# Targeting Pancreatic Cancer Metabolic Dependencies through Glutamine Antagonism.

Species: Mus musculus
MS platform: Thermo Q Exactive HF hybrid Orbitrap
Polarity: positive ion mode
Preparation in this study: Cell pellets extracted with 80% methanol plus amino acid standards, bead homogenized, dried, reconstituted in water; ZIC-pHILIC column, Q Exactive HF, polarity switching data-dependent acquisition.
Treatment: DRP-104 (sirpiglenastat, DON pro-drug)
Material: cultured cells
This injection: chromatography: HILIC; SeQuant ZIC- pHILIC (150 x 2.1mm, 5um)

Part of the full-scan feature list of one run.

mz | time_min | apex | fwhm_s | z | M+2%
227.1275 | 3.03 | 1.5e5 | 33 | - | -
257.2218 | 3.03 | 1.4e5 | 15 | - | -
119.0856 | 3.03 | 1.3e5 | 28 | - | -
99.0443 | 3.03 | 1.2e5 | 28 | - | -
237.1481 | 3.03 | 1.0e5 | 32 | - | -
81.0705 | 3.03 | 1.0e5 | 46 | - | -
139.0752 | 3.03 | 7.1e4 | 29 | - | -
227.1637 | 3.03 | 5.3e4 | 9 | - | -
199.1689 | 3.03 | 5.0e4 | 5 | - | -
232.1177 | 3.03 | 4.2e4 | 6 | - | -
209.1170 | 3.06 | 2.1e5 | 29 | - | -
155.1065 | 3.06 | 1.6e5 | 18 | - | -
109.1014 | 3.06 | 1.6e5 | 38 | - | -
169.0858 | 3.06 | 1.3e5 | 23 | - | -
201.1120 | 3.06 | 1.3e5 | 12 | - | -
181.1584 | 3.06 | 8.8e4 | 16 | - | -
125.0597 | 3.06 | 8.1e4 | 38 | - | -
131.0855 | 3.06 | 6.7e4 | 40 | - | -
279.1222 | 3.06 | 5.8e4 | 5 | - | -
432.2796 | 3.06 | 5.3e4 | 10 | - | -
187.0964 | 3.08 | 1.4e5 | 11 | - | -
137.0959 | 3.08 | 1.3e5 | 15 | - | -
124.0869 | 3.08 | 1.3e5 | 6 | - | -
197.1169 | 3.08 | 1.2e5 | 41 | - | -
204.1229 | 3.08 | 1.2e5 | 11 | - | -
241.1430 | 3.08 | 1.1e5 | 34 | - | -
151.0751 | 3.08 | 1.1e5 | 37 | - | -
147.0802 | 3.08 | 8.3e4 | 29 | - | -
163.1480 | 3.08 | 7.4e4 | 18 | - | -
469.3106 | 3.08 | 6.7e4 | 18 | - | -
440.3120 | 3.08 | 6.3e4 | 19 | - | -
360.1911 | 3.08 | 5.9e4 | 9 | - | -
357.9552 | 3.08 | 5.9e4 | 14 | - | -
303.1729 | 3.08 | 5.5e4 | 6 | - | -
180.1744 | 3.10 | 1.2e5 | 11 | - | -
323.2057 | 3.10 | 8.8e4 | 10 | - | -
117.0911 | 3.10 | 7.7e4 | 22 | - | -
749.6199 | 3.10 | 7.2e4 | 17 | - | -
343.2948 | 3.10 | 6.3e4 | 11 | - | -
704.5560 | 3.10 | 6.2e4 | 73 | - | -
208.1695 | 3.10 | 6.0e4 | 9 | - | -
332.1695 | 3.10 | 5.1e4 | 21 | - | -
798.5985 | 3.10 | 4.8e4 | 5 | - | -
260.1851 | 3.10 | 4.7e4 | 10 | - | -
304.1749 | 3.10 | 4.1e4 | 15 | - | -
123.0805 | 3.12 | 2.4e5 | 23 | - | -
141.0908 | 3.12 | 1.2e5 | 15 | - | -
219.0947 | 3.12 | 9.1e4 | 21 | - | -
807.5699 | 3.12 | 5.1e4 | 18 | - | -
388.2530 | 3.14 | 1.1e5 | 14 | - | -
213.0940 | 3.14 | 9.3e4 | 8 | - | -
194.0966 | 3.14 | 6.1e4 | 6 | - | -
259.1535 | 3.14 | 5.6e4 | 13 | - | -
164.0738 | 3.16 | 8.6e4 | 9 | - | -
190.0895 | 3.16 | 8.1e4 | 9 | - | -
99.0920 | 3.16 | 5.5e4 | 5 | - | -
748.5773 | 3.16 | 4.1e4 | 6 | - | -
191.1065 | 3.18 | 1.2e5 | 38 | - | -
298.2734 | 3.18 | 6.3e4 | 37 | - | -
428.0493 | 3.18 | 5.3e4 | 10 | - | -
121.9156 | 3.20 | 2.5e5 | 41 | - | -
78.0354 | 3.20 | 1.6e5 | 7 | - | -
327.2005 | 3.20 | 1.3e5 | 11 | - | -
267.1795 | 3.20 | 6.8e4 | 8 | - | -
241.0968 | 3.20 | 6.4e4 | 5 | - | -
288.1432 | 3.20 | 5.9e4 | 28 | - | -
99.0556 | 3.20 | 4.3e4 | 11 | - | -
212.1641 | 3.22 | 2.9e5 | 8 | - | -
230.1747 | 3.22 | 1.1e5 | 7 | - | -
179.0636 | 3.22 | 9.0e4 | 17 | - | -
121.8878 | 3.22 | 7.9e4 | 15 | - | -
121.9325 | 3.22 | 7.8e4 | 8 | - | -
227.0633 | 3.22 | 3.9e4 | 20 | - | -
78.0368 | 3.25 | 1.7e5 | 16 | - | -
78.0141 | 3.25 | 1.4e5 | 19 | - | -
78.0251 | 3.25 | 1.3e5 | 13 | - | -
453.3424 | 3.25 | 8.3e4 | 12 | - | -
257.1378 | 3.25 | 7.6e4 | 21 | - | -
194.1174 | 3.25 | 7.3e4 | 65 | - | -
78.0469 | 3.25 | 6.8e4 | 11 | - | -
213.1117 | 3.25 | 6.6e4 | 31 | - | -
780.5873 | 3.25 | 4.7e4 | 83 | - | -
821.2944 | 3.27 | 2.9e5 | 6 | - | -
170.0597 | 3.27 | 2.2e5 | 8 | - | -
85.0653 | 3.27 | 1.9e5 | 9 | - | -
271.1531 | 3.27 | 1.8e5 | 11 | - | -
121.8936 | 3.27 | 1.8e5 | 33 | - | -
149.0959 | 3.27 | 1.5e5 | 17 | - | -
366.1418 | 3.27 | 1.1e5 | 8 | - | -
115.0542 | 3.27 | 9.8e4 | 8 | - | -
237.1118 | 3.27 | 9.1e4 | 40 | - | -
172.1330 | 3.27 | 6.7e4 | 26 | - | -
267.1223 | 3.27 | 6.3e4 | 28 | - | -
83.0497 | 3.27 | 6.0e4 | 37 | - | -
215.1275 | 3.27 | 5.2e4 | 20 | - | -
78.0300 | 3.27 | 4.7e4 | 23 | - | -
155.0700 | 3.27 | 4.7e4 | 10 | - | -
308.0429 | 3.27 | 4.4e4 | 64 | - | -
121.9322 | 3.27 | 4.2e4 | 18 | - | -
256.1749 | 3.30 | 2.7e5 | 7 | - | -
265.1640 | 3.30 | 2.6e5 | 8 | - | -
225.0865 | 3.30 | 2.5e5 | 8 | - | -
185.1170 | 3.30 | 2.4e5 | 9 | - | -
198.1488 | 3.30 | 2.2e5 | 8 | - | -
121.8932 | 3.30 | 2.1e5 | 9 | - | -
199.0962 | 3.30 | 1.9e5 | 13 | - | -
78.0367 | 3.30 | 1.8e5 | 8 | - | -
438.1160 | 3.30 | 1.8e5 | 9 | - | -
180.0807 | 3.30 | 1.7e5 | 5 | - | -
121.9367 | 3.30 | 1.5e5 | 11 | - | -
326.1487 | 3.30 | 1.3e5 | 6 | - | -
394.1361 | 3.30 | 1.2e5 | 11 | - | -
169.0758 | 3.30 | 1.2e5 | 9 | - | -
188.0704 | 3.30 | 1.0e5 | 7 | - | -
285.1690 | 3.30 | 9.7e4 | 19 | - | -
207.1015 | 3.30 | 9.6e4 | 43 | - | -
78.0028 | 3.30 | 8.9e4 | 22 | - | -
89.0602 | 3.30 | 7.2e4 | 14 | - | -
211.0963 | 3.30 | 6.8e4 | 9 | - | -
342.2631 | 3.30 | 6.1e4 | 10 | - | -
212.0198 | 3.30 | 5.9e4 | 13 | - | -
211.0864 | 3.30 | 5.8e4 | 11 | - | -
241.1066 | 3.30 | 5.6e4 | 20 | - | -
170.1174 | 3.30 | 4.9e4 | 36 | - | -
121.9266 | 3.30 | 4.6e4 | 9 | - | -
250.9873 | 3.33 | 2.5e5 | 12 | - | -
121.9157 | 3.33 | 2.2e5 | 8 | - | -
78.0144 | 3.33 | 1.7e5 | 9 | - | -
239.1387 | 3.33 | 1.5e5 | 28 | - | -
487.6670 | 3.33 | 1.3e5 | 8 | - | -
117.1023 | 3.33 | 1.0e5 | 9 | - | -
243.1221 | 3.33 | 9.1e4 | 9 | - | -
388.1502 | 3.33 | 8.6e4 | 6 | - | -
124.0870 | 3.33 | 7.9e4 | 51 | - | -
705.5830 | 3.33 | 6.8e4 | 32 | - | -
78.0128 | 3.33 | 5.5e4 | 18 | - | -
111.0555 | 3.33 | 5.3e4 | 12 | - | -
121.9236 | 3.33 | 5.1e4 | 23 | - | -
180.1017 | 3.33 | 4.8e4 | 22 | - | -
111.0441 | 3.33 | 3.9e4 | 12 | - | -
78.0153 | 3.36 | 1.4e5 | 6 | - | -
197.0808 | 3.36 | 7.2e4 | 14 | - | -
181.0645 | 3.36 | 6.2e4 | 14 | - | -
121.8720 | 3.38 | 5.3e4 | 29 | - | -
214.1014 | 3.38 | 4.0e4 | 51 | - | -
121.9177 | 3.40 | 1.8e5 | 9 | - | -
78.0265 | 3.40 | 1.2e5 | 11 | - | -
212.1504 | 3.40 | 1.0e5 | 15 | - | -
121.9393 | 3.42 | 1.5e5 | 13 | - | -
78.0153 | 3.42 | 1.4e5 | 20 | - | -
78.0382 | 3.42 | 1.4e5 | 9 | - | -
213.0927 | 3.42 | 8.2e4 | 44 | - | -
383.9867 | 3.42 | 5.9e4 | 40 | - | -
727.5442 | 3.42 | 5.4e4 | 19 | - | -
729.5598 | 3.42 | 5.0e4 | 78 | - | -
603.5330 | 3.42 | 4.1e4 | 50 | - | -
402.1759 | 3.44 | 1.9e5 | 27 | - | -
300.2891 | 3.44 | 1.7e5 | 37 | - | -
121.8957 | 3.44 | 1.6e5 | 9 | - | -
204.0687 | 3.44 | 1.2e5 | 24 | - | -
186.1123 | 3.44 | 6.7e4 | 23 | - | -
441.3539 | 3.44 | 4.4e4 | 14 | - | -
778.5722 | 3.44 | 4.3e4 | 25 | - | -
121.9277 | 3.44 | 4.1e4 | 33 | - | -
156.0766 | 3.46 | 1.4e5 | 19 | - | -
758.6034 | 3.46 | 1.1e5 | 135 | - | -
754.5722 | 3.46 | 9.7e4 | 109 | - | -
208.0760 | 3.46 | 7.3e4 | 29 | - | -
751.5442 | 3.46 | 4.2e4 | 34 | - | -
403.9395 | 3.46 | 3.9e4 | 17 | - | -
260.1751 | 3.46 | 3.6e4 | 9 | - | -
80.0501 | 3.48 | 1.3e5 | 13 | - | -
267.1446 | 3.48 | 1.3e5 | 28 | - | -
78.0379 | 3.48 | 1.3e5 | 20 | - | -
816.6414 | 3.48 | 1.2e5 | 123 | - | -
487.6707 | 3.48 | 8.8e4 | 33 | - | -
776.6407 | 3.48 | 6.8e4 | 56 | - | -
402.3438 | 3.48 | 5.5e4 | 15 | - | -
211.3657 | 3.48 | 4.9e4 | 25 | - | -
212.8276 | 3.48 | 4.8e4 | 22 | - | -
340.2920 | 3.48 | 4.1e4 | 16 | - | -
716.5205 | 3.48 | 3.7e4 | 28 | - | -
186.0582 | 3.50 | 2.2e5 | 26 | - | -
194.0843 | 3.50 | 2.1e5 | 30 | - | -
121.8945 | 3.50 | 1.7e5 | 23 | - | -
227.1750 | 3.50 | 1.6e5 | 28 | - | -
190.0652 | 3.50 | 1.5e5 | 21 | - | -
157.1698 | 3.50 | 1.5e5 | 60 | - | -
212.0385 | 3.50 | 1.4e5 | 29 | - | -
423.1815 | 3.50 | 1.4e5 | 51 | - | -
250.0505 | 3.50 | 1.3e5 | 55 | - | -
702.5410 | 3.50 | 1.2e5 | 144 | - | -
355.2876 | 3.50 | 7.7e4 | 60 | - | -
370.3539 | 3.50 | 7.5e4 | 28 | - | -
731.5755 | 3.50 | 6.2e4 | 24 | - | -
78.0491 | 3.50 | 6.2e4 | 18 | - | -
113.0710 | 3.50 | 5.7e4 | 72 | - | -
132.1018 | 3.50 | 5.1e4 | 28 | - | -
228.1227 | 3.50 | 5.1e4 | 36 | - | -
807.5697 | 3.50 | 4.7e4 | 34 | - | -
310.2581 | 3.50 | 4.0e4 | 120 | - | -
315.3000 | 3.50 | 4.0e4 | 42 | - | -
520.5072 | 3.50 | 3.9e4 | 19 | - | -
155.0700 | 3.50 | 3.8e4 | 7 | - | -
611.5588 | 3.52 | 6.6e4 | 79 | - | -
166.0649 | 3.52 | 6.3e4 | 10 | - | -
755.5754 | 3.52 | 4.4e4 | 27 | - | -
212.2065 | 3.52 | 4.1e4 | 14 | - | -
647.6150 | 3.52 | 3.9e4 | 43 | - | -
612.5539 | 3.54 | 1.2e5 | 50 | 1 | -
121.9379 | 3.54 | 1.1e5 | 11 | - | -
638.5693 | 3.54 | 7.9e4 | 54 | - | -
748.5768 | 3.54 | 5.8e4 | 24 | - | -
190.0530 | 3.54 | 5.3e4 | 32 | - | -
620.5960 | 3.54 | 5.1e4 | 14 | - | -
190.1072 | 3.54 | 4.5e4 | 55 | - | -
791.5595 | 3.54 | 4.1e4 | 78 | - | -
160.0967 | 3.54 | 4.1e4 | 8 | - | -
124.0757 | 3.54 | 3.9e4 | 14 | - | -
821.6215 | 3.54 | 3.8e4 | 64 | - | -
243.1488 | 3.54 | 3.6e4 | 56 | - | -
160.0755 | 3.57 | 3.0e5 | 15 | - | -
214.0986 | 3.57 | 2.4e5 | 58 | - | -
212.1517 | 3.57 | 1.1e5 | 15 | - | -
215.0938 | 3.57 | 1.1e5 | 57 | - | -
581.5484 | 3.57 | 6.0e4 | 59 | - | -
821.6440 | 3.57 | 5.4e4 | 107 | - | -
798.5980 | 3.57 | 4.2e4 | 50 | - | -
243.1335 | 3.57 | 4.0e4 | 37 | - | -
313.2842 | 3.57 | 3.7e4 | 11 | - | -
162.0580 | 3.59 | 9.4e4 | 33 | - | -
749.6217 | 3.59 | 8.9e4 | 41 | - | -
672.6115 | 3.59 | 5.4e4 | 71 | - | -
78.0496 | 3.59 | 5.2e4 | 5 | - | -
202.1797 | 3.59 | 4.3e4 | 52 | - | -
129.1022 | 3.59 | 3.9e4 | 16 | - | -
445.1637 | 3.61 | 8.9e4 | 45 | - | -
194.0601 | 3.61 | 4.5e4 | 29 | - | -
151.0613 | 3.61 | 4.5e4 | 74 | - | -
348.1546 | 3.61 | 4.4e4 | 47 | - | -
198.0522 | 3.63 | 7.0e4 | 13 | - | -
782.6029 | 3.63 | 3.6e4 | 52 | - | -
83.0609 | 3.66 | 1.2e5 | 56 | - | -
646.5955 | 3.66 | 6.5e4 | 60 | - | -
125.0709 | 3.66 | 6.2e4 | 84 | - | -
262.0462 | 3.68 | 2.2e5 | 30 | - | -
263.9805 | 3.68 | 1.2e5 | 59 | - | -
166.0652 | 3.68 | 6.9e4 | 21 | - | -
222.0524 | 3.68 | 4.2e4 | 15 | - | -
78.0031 | 3.68 | 3.9e4 | 13 | - | -
138.0660 | 3.68 | 3.7e4 | 19 | - | -
155.1065 | 3.71 | 1.1e5 | 23 | - | -
487.6630 | 3.71 | 4.8e4 | 7 | - | -
637.5741 | 3.71 | 3.6e4 | 23 | - | -
78.0263 | 3.73 | 9.8e4 | 33 | - | -
212.1494 | 3.73 | 9.3e4 | 36 | - | -
211.9831 | 3.73 | 3.6e4 | 55 | - | -
646.6115 | 3.76 | 8.3e4 | 69 | - | -
759.6068 | 3.76 | 6.3e4 | 100 | - | -
649.6300 | 3.76 | 6.1e4 | 77 | - | -
628.6005 | 3.76 | 4.2e4 | 54 | - | -
212.0400 | 3.78 | 8.6e4 | 15 | - | -
265.9787 | 3.78 | 5.0e4 | 57 | - | -
78.0403 | 3.78 | 3.7e4 | 34 | - | -
78.0378 | 3.80 | 1.2e5 | 9 | - | -
78.0494 | 3.80 | 5.3e4 | 13 | - | -
151.0963 | 3.83 | 2.7e5 | 24 | - | -
121.9171 | 3.83 | 1.4e5 | 11 | - | -
78.0267 | 3.83 | 9.9e4 | 13 | - | -
396.9008 | 3.83 | 9.6e4 | 12 | - | -
398.8983 | 3.83 | 6.0e4 | 12 | - | -
168.9929 | 3.83 | 4.8e4 | 16 | - | -
766.5940 | 3.83 | 4.6e4 | 77 | 1 | -
110.0602 | 3.83 | 4.2e4 | 29 | - | -
121.9611 | 3.83 | 3.9e4 | 22 | - | -
121.8958 | 3.85 | 1.2e5 | 6 | - | -
121.9400 | 3.85 | 1.1e5 | 10 | - | -
169.0758 | 3.85 | 9.8e4 | 16 | - | -
487.6757 | 3.85 | 7.2e4 | 19 | - | -
332.9635 | 3.85 | 5.1e4 | 18 | - | -
531.4063 | 3.85 | 4.8e4 | 93 | - | -
168.1228 | 3.85 | 3.6e4 | 20 | - | -
648.6268 | 3.88 | 1.2e5 | 101 | - | -
78.0381 | 3.88 | 1.1e5 | 13 | - | -
795.6286 | 3.88 | 6.7e4 | 29 | - | -
840.6443 | 3.88 | 5.5e4 | 85 | 1 | -
121.8721 | 3.88 | 4.3e4 | 15 | - | -
270.3149 | 3.90 | 1.0e5 | 155 | - | -
705.5879 | 3.90 | 8.5e4 | 45 | - | -
630.6164 | 3.90 | 6.5e4 | 96 | - | -
640.5854 | 3.90 | 4.8e4 | 55 | - | -
147.0551 | 3.90 | 4.5e4 | 37 | - | -
140.0105 | 3.90 | 4.2e4 | 39 | - | -
817.6477 | 3.93 | 5.7e4 | 91 | - | -
207.0043 | 3.93 | 4.2e4 | 18 | - | -
353.2061 | 3.93 | 4.0e4 | 42 | - | -
121.9374 | 3.95 | 1.5e5 | 35 | - | -
78.0265 | 3.95 | 7.8e4 | 18 | - | -
298.0961 | 3.95 | 3.8e4 | 23 | - | -
139.0500 | 3.97 | 4.6e4 | 48 | - | -
174.0218 | 3.99 | 9.3e4 | 23 | - | -
748.5786 | 3.99 | 5.7e4 | 36 | - | -
803.6688 | 3.99 | 4.4e4 | 55 | - | -
169.0720 | 3.99 | 3.6e4 | 14 | - | -
216.0619 | 3.99 | 3.6e4 | 45 | - | -
78.0134 | 4.01 | 9.0e4 | 5 | - | -
532.4375 | 4.01 | 7.8e4 | 76 | - | -
206.1386 | 4.03 | 8.2e4 | 29 | - | -
384.2199 | 4.03 | 5.3e4 | 135 | - | -
134.0810 | 4.03 | 4.9e4 | 28 | - | -
249.1844 | 4.03 | 4.4e4 | 49 | - | -
192.0686 | 4.03 | 4.2e4 | 19 | - | -
130.0862 | 4.06 | 1.4e5 | 37 | - | -
178.0289 | 4.08 | 5.1e4 | 29 | - | -
137.0707 | 4.08 | 4.2e4 | 20 | - | -
355.0623 | 4.10 | 1.3e5 | 24 | 1 | -
86.0605 | 4.10 | 1.2e5 | 22 | - | -
121.8907 | 4.10 | 1.1e5 | 5 | - | -
78.0134 | 4.10 | 9.9e4 | 10 | - | -
824.6498 | 4.10 | 7.0e4 | 88 | - | -
487.6566 | 4.10 | 6.1e4 | 22 | - | -
213.0947 | 4.12 | 1.4e5 | 20 | - | -
147.9834 | 4.12 | 7.1e4 | 65 | - | -
419.3144 | 4.12 | 5.1e4 | 57 | - | -
336.1794 | 4.12 | 4.2e4 | 38 | - | -
181.1081 | 4.15 | 1.4e5 | 26 | - | -
705.5877 | 4.15 | 5.3e4 | 18 | - | -
78.0132 | 4.17 | 1.4e5 | 11 | - | -
365.2060 | 4.17 | 1.4e5 | 343 | - | -
212.0384 | 4.17 | 9.4e4 | 11 | - | -
749.6228 | 4.19 | 1.1e5 | 109 | - | -
183.0044 | 4.19 | 6.8e4 | 31 | - | -
143.1540 | 4.19 | 4.1e4 | 21 | - | -
210.0873 | 4.19 | 4.1e4 | 29 | - | -
206.0244 | 4.22 | 8.2e4 | 36 | - | -
123.0302 | 4.24 | 2.8e5 | 6 | - | -
121.9135 | 4.24 | 2.2e5 | 9 | - | -
121.9345 | 4.24 | 1.5e5 | 7 | - | -
78.0123 | 4.24 | 1.4e5 | 6 | - | -
78.0242 | 4.24 | 1.4e5 | 8 | - | -
79.0420 | 4.24 | 8.3e4 | 9 | - | -
78.0019 | 4.24 | 5.8e4 | 46 | - | -
121.8684 | 4.24 | 5.1e4 | 4 | - | -
335.1296 | 4.24 | 4.3e4 | 44 | - | -
121.8910 | 4.27 | 1.8e5 | 6 | - | -
78.0360 | 4.27 | 1.8e5 | 6 | - | -
78.0475 | 4.27 | 9.2e4 | 9 | - | -
78.0016 | 4.27 | 7.2e4 | 6 | - | -
89.0714 | 4.27 | 6.9e4 | 19 | - | -
78.0368 | 4.29 | 1.8e5 | 6 | - | -
121.9379 | 4.29 | 1.7e5 | 25 | - | -
776.6415 | 4.29 | 8.6e4 | 61 | - | -
174.0548 | 4.29 | 5.9e4 | 21 | - | -
78.0140 | 4.31 | 1.8e5 | 22 | - | -
123.1068 | 4.31 | 1.3e5 | 17 | - | -
78.0327 | 4.31 | 1.1e5 | 25 | - | -
79.0090 | 4.31 | 8.6e4 | 18 | - | -
839.6328 | 4.31 | 5.9e4 | 59 | - | -
801.6172 | 4.31 | 5.9e4 | 24 | - | -
748.5811 | 4.31 | 5.7e4 | 37 | - | -
79.0342 | 4.31 | 5.7e4 | 9 | - | -
249.1123 | 4.31 | 4.9e4 | 12 | - | -
776.6048 | 4.31 | 4.5e4 | 35 | - | -
120.0808 | 4.31 | 4.3e4 | 20 | - | -
971.6696 | 4.31 | 3.6e4 | 20 | - | -
121.9391 | 4.34 | 2.1e5 | 7 | - | -
279.0902 | 4.34 | 1.5e5 | 29 | - | -
123.0283 | 4.34 | 1.4e5 | 17 | - | -
80.0211 | 4.34 | 1.4e5 | 14 | - | -
257.1490 | 4.34 | 1.2e5 | 173 | - | -
123.0397 | 4.34 | 1.2e5 | 7 | - | -
78.0039 | 4.34 | 1.1e5 | 8 | - | -
206.1002 | 4.34 | 9.6e4 | 12 | - | -
93.7731 | 4.34 | 4.5e4 | 17 | - | -
778.5713 | 4.34 | 3.6e4 | 35 | - | -
78.0253 | 4.37 | 2.1e5 | 9 | - | -
123.1040 | 4.37 | 1.7e5 | 11 | - | -
103.9557 | 4.37 | 1.6e5 | 200 | - | -
121.9250 | 4.37 | 8.8e4 | 24 | - | -
125.1072 | 4.37 | 7.9e4 | 39 | - | -
120.0637 | 4.37 | 7.0e4 | 16 | - | -
788.6678 | 4.37 | 6.9e4 | 111 | - | -
121.8822 | 4.37 | 5.3e4 | 23 | - | -
703.5437 | 4.37 | 4.9e4 | 87 | - | -
706.5714 | 4.37 | 4.9e4 | 75 | - | -
121.9139 | 4.39 | 2.8e5 | 9 | - | -
78.0372 | 4.39 | 2.5e5 | 9 | - | -
78.0143 | 4.39 | 2.5e5 | 13 | - | -
122.7338 | 4.39 | 1.8e5 | 11 | - | -
123.3780 | 4.39 | 1.8e5 | 14 | - | -
123.0378 | 4.39 | 1.5e5 | 16 | - | -
120.0480 | 4.39 | 1.4e5 | 19 | - | -
78.0480 | 4.39 | 1.2e5 | 11 | - | -
123.0399 | 4.39 | 1.2e5 | 18 | - | -
815.6964 | 4.39 | 1.1e5 | 143 | 1 | -
121.8704 | 4.39 | 8.2e4 | 21 | - | -
78.0440 | 4.39 | 7.8e4 | 17 | - | -
487.8434 | 4.39 | 6.4e4 | 25 | - | -
121.8478 | 4.39 | 5.9e4 | 21 | - | -
120.0652 | 4.39 | 4.4e4 | 14 | - | -
